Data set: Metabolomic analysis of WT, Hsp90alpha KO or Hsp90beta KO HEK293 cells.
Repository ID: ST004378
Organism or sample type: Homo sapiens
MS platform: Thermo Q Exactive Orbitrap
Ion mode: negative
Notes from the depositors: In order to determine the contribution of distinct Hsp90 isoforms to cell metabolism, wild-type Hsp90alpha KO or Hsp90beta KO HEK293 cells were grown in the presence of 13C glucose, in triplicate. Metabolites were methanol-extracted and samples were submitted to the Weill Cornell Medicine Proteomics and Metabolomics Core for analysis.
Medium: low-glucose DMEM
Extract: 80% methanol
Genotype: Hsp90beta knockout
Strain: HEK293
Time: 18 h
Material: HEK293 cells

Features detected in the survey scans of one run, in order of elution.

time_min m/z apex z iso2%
6.69 202.072 5.4e4 - -
6.69 172.022 4.7e4 - -
6.69 270.049 4.1e4 - -
6.69 320.088 4.0e4 - -
6.69 229.192 3.7e4 - -
6.69 139.017 3.6e4 - -
6.69 193.096 3.5e4 - -
6.71 130.092 5.5e5 - -
6.71 283.164 2.7e5 1 -
6.71 160.061 2.5e5 - -
6.71 188.046 2.0e5 - -
6.71 130.079 1.0e5 - -
6.71 198.074 9.7e4 - -
6.71 252.083 7.7e4 - -
6.71 365.167 7.5e4 - -
6.71 226.075 5.9e4 - -
6.71 415.206 4.9e4 - -
6.71 119.039 4.8e4 - -
6.71 346.035 4.4e4 - -
6.71 218.140 4.0e4 - -
6.71 134.074 3.8e4 - -
6.71 135.066 3.7e4 - -
6.71 377.157 3.4e4 - -
6.73 130.082 5.0e5 - -
6.73 155.002 1.9e5 - -
6.73 130.126 8.8e4 - -
6.73 344.133 8.4e4 - -
6.73 214.070 8.0e4 - -
6.73 343.172 7.3e4 - -
6.73 180.034 5.9e4 - -
6.73 264.032 4.5e4 - -
6.73 163.072 3.8e4 - -
6.75 170.080 2.1e5 - -
6.75 189.034 1.4e5 - -
6.75 213.094 1.1e5 - -
6.75 131.093 1.1e5 - -
6.75 215.065 6.1e4 - -
6.75 441.153 5.8e4 - -
6.75 211.061 3.9e4 - -
6.77 122.022 5.2e4 - -
6.79 214.015 1.1e5 - -
6.79 247.166 8.8e4 - -
6.79 183.044 7.1e4 - -
6.79 201.053 6.0e4 - -
6.79 173.093 4.6e4 - -
6.79 189.971 4.2e4 - -
6.82 184.098 1.3e5 - -
6.82 152.047 4.5e4 - -
6.82 194.988 4.0e4 - -
6.84 207.077 7.2e4 - -
6.86 177.096 5.3e4 - -
6.86 222.097 3.6e4 - -
6.88 155.002 2.1e5 - -
6.88 133.050 1.3e5 - -
6.88 162.077 3.4e4 - -
6.90 240.085 7.0e4 - -
6.90 219.087 5.7e4 - -
6.90 119.030 4.5e4 - -
6.90 190.051 4.3e4 - -
6.90 256.996 3.8e4 - -
6.90 160.007 3.5e4 - -
6.92 269.055 4.6e4 - -
6.92 218.087 4.4e4 - -
6.92 183.103 4.1e4 - -
6.92 360.062 4.1e4 - -
6.92 325.032 4.0e4 - -
6.92 162.014 4.0e4 - -
6.92 135.031 3.4e4 - -
6.94 272.090 2.3e5 1 -
6.94 286.091 4.9e4 - -
6.94 627.246 4.1e4 - -
6.94 431.079 3.9e4 - -
6.94 334.020 3.5e4 - -
6.96 276.062 4.8e5 1 33
6.96 459.196 4.7e5 1 -
6.96 130.051 2.8e5 - -
6.96 219.101 1.1e5 - -
6.96 349.076 1.0e5 - -
6.96 541.200 6.7e4 - -
6.96 270.084 6.3e4 - -
6.96 486.184 5.9e4 - -
6.96 508.166 5.1e4 - -
6.96 464.112 5.0e4 - -
6.96 271.087 4.6e4 - -
6.98 303.081 2.1e5 - -
6.98 146.082 1.7e5 - -
6.98 376.092 1.4e5 - -
6.98 322.088 8.4e4 - -
6.98 517.155 7.8e4 - -
6.98 303.050 6.7e4 - -
6.98 316.071 6.6e4 - -
6.98 452.171 4.4e4 - -
6.98 535.182 4.3e4 - -
6.98 404.091 4.0e4 - -
6.98 352.049 4.0e4 - -
6.98 382.097 3.9e4 - -
6.98 278.770 3.5e4 - -
6.98 298.044 3.4e4 - -
7.00 382.109 3.0e5 1 -
7.00 316.080 1.1e5 - -
